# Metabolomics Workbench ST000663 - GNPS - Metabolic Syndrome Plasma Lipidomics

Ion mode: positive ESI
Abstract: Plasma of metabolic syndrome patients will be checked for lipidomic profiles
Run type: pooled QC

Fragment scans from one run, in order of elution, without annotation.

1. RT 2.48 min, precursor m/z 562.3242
562.325(999)
527.065(93)
506.303(37)
506.287(37)
503.253(128)
485.041(56)
469.005(73)
467.030(168)
459.203(25)
450.997(597)
449.022(28)
408.982(22)
406.989(161)
390.962(87)
388.981(462)
162.946(28)
104.110(32)

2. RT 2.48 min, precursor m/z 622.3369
622.337(999)
563.254(18)
562.328(44)
562.312(22)
562.201(12)
506.351(9)
506.296(64)
506.265(9)
503.252(9)
503.234(9)
477.246(8)
459.273(5)
459.215(29)
447.220(29)
307.130(7)
184.075(115)
162.944(23)
147.046(11)
124.995(6)
104.107(66)

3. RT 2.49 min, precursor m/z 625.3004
590.220(999)
590.199(126)
563.326(205)
524.360(545)
503.270(233)
503.161(194)
310.149(534)
309.148(411)
189.095(36)
147.079(220)
104.109(239)

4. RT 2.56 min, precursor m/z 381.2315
339.223(273)
321.210(999)
278.960(41)
260.959(87)
214.984(32)
214.949(35)
172.941(135)

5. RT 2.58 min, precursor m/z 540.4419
540.446(999)
523.456(37)
523.429(462)
523.244(17)
523.098(17)
523.081(61)
505.421(223)
505.166(17)
505.101(30)
505.083(96)
498.209(121)
497.204(34)
489.052(59)
487.410(84)
480.198(301)
479.194(50)
469.399(56)
454.208(24)
433.096(16)
431.066(42)
415.055(37)
415.034(21)
400.984(164)
327.201(186)
326.966(21)
299.061(35)
285.280(19)
281.051(72)
279.237(19)
237.124(18)
224.072(17)
221.136(51)
177.114(36)
133.087(76)
89.060(37)
73.046(18)

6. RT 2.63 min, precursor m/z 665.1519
665.160(835)
630.131(170)
614.069(56)
556.096(35)
552.075(999)
551.069(141)
538.038(52)
498.910(50)
492.035(334)
491.032(83)
482.069(50)
480.030(99)
478.066(33)
476.007(370)
475.013(164)
466.050(65)
463.983(251)
462.999(32)
459.964(32)
430.917(31)
403.954(30)
401.984(422)
400.988(136)
394.880(60)
384.949(74)
330.006(55)
321.206(40)
219.172(78)
207.033(162)
184.069(122)
153.072(37)
136.066(53)
135.063(131)

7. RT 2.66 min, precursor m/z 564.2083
547.289(102)
547.200(64)
547.169(38)
529.175(999)
513.155(102)
455.155(105)
381.138(72)
355.068(407)
325.133(62)
307.121(89)
281.049(73)
267.002(47)
233.096(44)
225.044(33)
207.032(41)

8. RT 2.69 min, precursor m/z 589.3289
589.323(999)
529.134(64)
426.896(58)
424.954(77)
59.065(129)

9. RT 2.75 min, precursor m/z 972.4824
972.478(224)
654.330(267)
637.302(999)
581.242(107)

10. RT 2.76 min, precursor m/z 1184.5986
1184.600(540)
637.300(80)
548.297(107)
531.269(999)
411.178(33)
397.203(52)
307.114(31)

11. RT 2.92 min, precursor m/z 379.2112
275.005(232)
258.954(112)
256.958(56)
232.957(53)
214.955(999)

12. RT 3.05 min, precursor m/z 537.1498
519.140(41)
503.107(48)
372.937(34)
371.102(999)
355.071(835)
341.017(52)
299.056(76)
297.090(90)
285.007(165)
281.051(220)
268.981(103)
267.001(309)
265.014(41)
223.063(201)
207.032(126)
73.047(62)

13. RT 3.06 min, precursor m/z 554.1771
554.176(216)
537.148(119)
519.138(66)
445.120(38)
371.101(999)
355.070(911)
341.017(43)
299.061(64)
297.082(93)
285.009(71)
281.051(280)
268.979(32)
266.999(215)
225.042(56)
223.063(379)
207.032(93)
73.048(38)

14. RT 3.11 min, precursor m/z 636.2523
636.259(105)
619.098(56)
601.077(200)
576.096(78)
559.051(46)
543.028(127)
541.046(707)
525.016(999)
481.007(87)
464.981(227)
463.000(531)
446.970(339)
402.982(54)
402.960(70)
384.954(297)
197.080(39)

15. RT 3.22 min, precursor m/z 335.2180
335.222(999)
256.963(20)
223.090(38)
149.021(226)
98.977(37)

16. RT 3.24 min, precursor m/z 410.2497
393.238(340)
393.214(354)
350.308(108)
279.163(112)
261.149(388)
167.030(137)
149.023(999)
115.074(103)
71.091(203)

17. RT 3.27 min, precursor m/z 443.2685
401.274(171)
383.275(215)
383.244(191)
359.244(92)
341.237(777)
327.217(88)
323.226(999)
309.208(297)

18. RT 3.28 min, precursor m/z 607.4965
547.266(308)
547.253(292)
487.219(392)
431.383(123)
399.237(39)
341.239(814)
323.227(999)
293.103(135)
262.983(32)
217.011(87)

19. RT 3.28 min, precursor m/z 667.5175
667.516(999)
650.241(22)
649.489(22)
632.238(60)
625.487(93)
607.500(696)
607.419(21)
607.267(24)
581.266(22)
563.254(41)
545.245(33)
481.226(50)
478.001(82)
457.234(43)
409.185(58)
401.250(34)
383.272(39)
383.246(96)
341.235(231)
327.226(111)
323.224(452)
309.211(206)

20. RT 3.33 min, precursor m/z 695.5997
695.598(214)
635.468(163)
635.452(146)
593.172(36)
580.541(271)
351.307(999)
350.312(37)

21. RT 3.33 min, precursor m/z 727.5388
668.534(62)
667.526(999)
667.350(93)
665.221(123)
614.097(356)
614.076(247)
607.490(295)
605.192(118)
602.077(117)
554.032(141)
538.013(300)
526.034(384)
464.007(258)
443.266(193)
401.265(72)
389.993(47)
383.241(94)
355.073(68)
341.235(169)
337.259(66)
323.234(43)
309.209(112)
281.051(60)
136.062(70)
135.064(42)

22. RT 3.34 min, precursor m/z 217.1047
217.104(999)
199.161(20)
199.091(20)
182.090(39)
175.984(19)
175.032(38)
173.078(156)
158.009(108)
157.013(72)
155.074(121)
129.069(49)
116.984(47)
114.920(31)
98.975(400)
57.934(33)
55.056(37)
54.988(32)

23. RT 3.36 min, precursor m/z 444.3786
444.376(999)
427.315(54)
384.155(39)
384.028(13)
381.383(13)
342.233(64)
324.227(139)
315.190(20)
277.978(22)
235.978(81)
217.961(80)
175.920(41)
172.941(43)
89.061(12)
59.063(403)

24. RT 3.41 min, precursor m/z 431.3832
371.208(999)
329.010(470)
264.935(422)
236.890(399)

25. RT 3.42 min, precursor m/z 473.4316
473.433(97)
413.268(999)
369.179(386)
257.017(36)
88.122(42)
88.112(325)

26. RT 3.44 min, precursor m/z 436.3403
419.319(526)
419.265(234)
401.321(76)
391.291(565)
391.276(640)
383.331(224)
333.940(139)
289.989(195)
279.161(318)
244.009(59)
187.924(209)
169.908(50)
149.042(139)
149.021(999)
127.109(129)
113.133(51)
113.063(202)
88.110(45)
71.089(128)

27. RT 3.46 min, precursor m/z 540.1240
540.120(327)
523.132(259)
523.102(944)
505.092(887)
489.054(762)
431.069(75)
422.692(75)
418.991(139)
416.828(148)
415.059(111)
415.038(351)
400.984(999)
384.953(142)
359.025(137)
357.046(69)
341.024(335)
326.980(230)
299.062(31)
281.051(357)
253.099(115)
235.096(111)
225.042(109)
223.064(135)
147.066(138)
73.048(47)

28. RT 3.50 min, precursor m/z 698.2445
698.245(674)
681.106(57)
681.066(99)
680.069(42)
663.194(335)
663.151(93)
663.095(228)
663.051(429)
649.034(46)
605.054(76)
605.029(89)
603.115(71)
603.067(373)
603.026(44)
603.006(271)
601.998(98)
587.031(999)
586.981(412)
585.979(79)
574.024(52)
543.032(156)
526.993(370)
525.015(535)
524.967(464)
523.962(153)
513.045(49)
508.978(200)
464.981(109)
464.971(51)
446.977(164)
355.069(480)
309.150(381)
307.165(70)
197.078(155)
189.086(52)
147.082(46)

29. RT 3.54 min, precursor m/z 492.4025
492.402(270)
475.300(418)
419.235(245)
363.170(280)
325.214(40)
307.108(113)
251.045(118)
102.128(999)

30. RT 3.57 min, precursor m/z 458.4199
458.417(438)
441.327(174)
416.311(322)
398.294(999)
398.137(66)
397.287(232)
310.014(88)
293.113(114)
292.078(113)
286.165(56)
281.059(195)
174.038(44)
173.043(44)
155.032(41)
88.114(343)

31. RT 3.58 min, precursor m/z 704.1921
704.191(526)
687.186(85)
687.149(109)
669.163(152)
447.120(33)
447.091(44)
445.129(41)
445.116(116)
429.092(474)
373.077(45)
371.102(799)
355.067(999)
341.027(128)
299.058(141)
297.083(119)
281.048(299)
266.997(75)
223.064(285)

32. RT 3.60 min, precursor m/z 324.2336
324.236(999)
307.221(28)
307.132(28)
289.144(14)
279.091(115)
264.015(13)
237.079(103)
195.036(59)
179.174(33)
175.147(32)
159.025(10)
146.064(161)
123.122(79)
123.116(40)
116.970(39)
112.075(290)
109.100(34)
99.983(16)
98.993(24)
98.976(14)
95.089(24)
88.116(23)
81.073(15)
69.072(89)
55.058(24)

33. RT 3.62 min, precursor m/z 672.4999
672.502(999)
655.477(46)
637.465(521)
637.410(19)
637.179(67)
637.156(50)
559.061(47)
547.027(129)
487.092(55)
483.371(311)
475.035(22)
467.375(336)
400.977(27)
399.237(476)
381.232(137)
326.965(26)
282.206(17)
282.157(21)
227.126(135)
171.100(44)
155.107(20)
125.096(19)

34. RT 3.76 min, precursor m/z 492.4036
492.401(282)
475.296(319)
429.088(101)
419.232(176)
363.174(283)
341.018(97)
307.108(139)
251.047(82)
102.129(999)
60.083(34)

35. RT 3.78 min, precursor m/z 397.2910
397.289(999)
380.215(260)
303.179(96)
292.946(126)
285.185(93)
285.167(637)
274.969(305)
256.966(479)
216.952(47)
173.045(387)
155.031(240)
150.026(321)
149.023(505)
133.102(85)
119.069(70)
55.055(27)

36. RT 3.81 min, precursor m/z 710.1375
710.139(329)
693.116(33)
675.101(192)
675.065(37)
615.062(336)
603.065(53)
599.029(494)
598.983(31)
587.015(37)
555.030(65)
537.019(999)
536.969(50)
525.018(146)
464.966(31)
462.998(104)
197.076(122)
135.062(289)

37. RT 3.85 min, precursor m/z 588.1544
588.156(637)
571.125(138)
553.117(191)
493.087(296)
493.072(51)
481.906(51)
481.118(76)
481.090(76)
481.076(55)
477.049(810)
465.040(75)
415.035(999)
403.024(116)
388.983(289)
344.969(108)
326.968(527)
197.071(81)
135.061(307)
75.025(30)

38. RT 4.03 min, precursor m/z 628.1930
628.195(474)
611.168(56)
593.160(77)
445.121(293)
429.089(170)
371.102(999)
359.030(35)
355.071(979)
341.018(176)
299.063(42)
297.083(98)
285.011(59)
281.051(194)
266.999(176)
241.074(34)
223.064(267)
207.032(49)
73.048(36)

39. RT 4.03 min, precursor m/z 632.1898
632.192(999)
597.156(174)
449.116(250)
448.115(79)
447.116(151)
433.085(115)
432.090(65)
431.090(85)
375.096(505)
374.100(332)
373.099(695)
372.104(165)
371.104(139)
359.068(470)
358.069(293)
357.068(734)
356.073(184)
355.070(180)
345.016(60)
344.020(52)
343.016(98)
301.069(61)
300.078(61)
299.084(70)
287.009(53)
285.046(60)
284.048(71)
283.049(166)
282.050(46)
281.050(69)
269.001(132)
267.001(46)
226.061(69)
225.062(212)
224.063(85)
223.061(110)

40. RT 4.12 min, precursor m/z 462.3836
445.115(124)
444.382(999)
429.091(49)
427.352(108)
417.362(80)
341.019(113)
217.125(58)
203.107(112)
177.091(34)
175.075(31)
166.085(76)
165.089(53)
151.074(51)
